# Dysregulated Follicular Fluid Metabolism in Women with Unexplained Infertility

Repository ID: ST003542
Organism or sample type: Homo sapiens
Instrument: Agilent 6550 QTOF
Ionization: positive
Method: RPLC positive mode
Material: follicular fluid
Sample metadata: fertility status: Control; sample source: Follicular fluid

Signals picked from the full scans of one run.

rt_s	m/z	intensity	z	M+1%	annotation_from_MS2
337	310.197	1.4e5	-	-
337	446.253	1.4e5	1	18
337	451.209	8.2e4	1	18
337	446.224	4.3e4	1	24
340	387.176	1.0e6	1	21
340	340.256	6.3e5	1	19
340	105.068	2.7e5	1	8
340	409.159	1.9e5	1	21
340	404.202	1.7e5	1	23	C22H30NO6+
340	362.237	1.1e5	1	21
340	347.200	7.2e4	1	14
340	334.174	7.2e4	1	22
340	385.312	5.7e4	1	20
340	363.194	5.7e4	1	17
340	358.238	4.2e4	1	17
340	561.305	3.9e4	-	-
343	248.219	2.2e5	1	12
343	106.084	6.0e4	-	-
343	331.205	5.2e4	1	18
346	477.226	5.5e6	1	21
346	472.270	3.2e6	1	21
346	455.244	2.0e6	1	20
346	500.301	1.2e6	1	22
346	286.213	1.2e6	1	19
346	486.285	1.2e5	1	22
346	493.198	8.3e4	1	19
349	388.250	3.1e6	1	16
349	393.205	2.1e6	1	16
349	371.224	1.2e6	-	-
349	416.281	4.0e5	1	18
352	377.210	5.4e4	1	19
352	585.368	4.6e4	1	31
355	432.234	6.8e5	1	26	C24H34NO6+
355	294.156	1.4e5	1	18
355	490.280	9.2e4	-	-
355	158.188	5.0e4	1	12
355	418.217	4.9e4	1	32
355	495.235	4.4e4	1	23
355	218.208	3.9e4	1	14
358	301.159	1.0e6	1	14
358	130.157	9.6e5	1	8
358	279.177	4.4e5	1	13
358	296.203	2.6e5	1	13
358	324.234	2.5e5	-	-
358	627.313	2.1e5	1	24
358	622.358	1.7e5	1	24
358	351.057	1.7e5	1	16
358	225.088	1.0e5	1	16
358	391.225	4.9e4	1	18
358	402.265	4.1e4	1	17
360	288.213	1.6e5	-	-
360	430.239	1.5e5	1	21
363	516.297	7.0e6	1	23
363	109.100	5.5e4	1	9
366	521.252	6.3e6	1	24
366	432.276	4.8e6	1	18
366	499.270	2.6e6	1	22
366	437.231	2.2e6	1	19
366	415.249	1.4e6	1	17
366	544.327	1.4e6	1	26
366	460.307	5.3e5	1	22
366	530.311	1.4e5	1	23
366	537.225	1.2e5	1	22
366	453.204	6.8e4	1	18
370	446.290	4.7e4	-	-
373	314.229	2.5e5	1	17
373	246.240	1.8e5	1	15
373	534.305	6.3e4	-	-
373	140.105	5.8e4	-	-
373	367.264	5.2e4	1	19
375	279.090	4.0e5	1	18	C18H16OP+
375	158.152	3.3e5	1	9
375	599.384	1.9e5	1	28
375	671.339	1.2e5	1	27
375	666.383	1.2e5	1	28
375	300.196	6.9e4	2	34
375	112.111	5.3e4	-	-
375	635.359	4.6e4	1	32
375	425.151	4.5e4	1	25
375	347.216	4.0e4	1	26
378	453.338	1.8e5	1	24
378	475.320	1.1e5	-	-
381	560.323	9.0e6	1	31
381	565.278	6.0e6	1	25
381	543.296	2.8e6	1	24
381	588.353	1.7e6	1	28
381	581.250	1.7e5	1	22
381	574.337	1.6e5	1	24
381	604.334	4.8e4	-	-
384	476.302	6.9e6	1	21
384	481.257	2.5e6	1	20
384	459.275	1.7e6	-	-
384	504.333	7.7e5	1	22
384	497.230	8.9e4	1	21
384	291.124	4.1e4	2	25
388	331.223	1.1e6	1	21
388	333.235	6.4e4	1	19
388	490.316	6.1e4	1	23
390	461.269	2.1e5	1	15
390	316.244	1.7e5	-	-
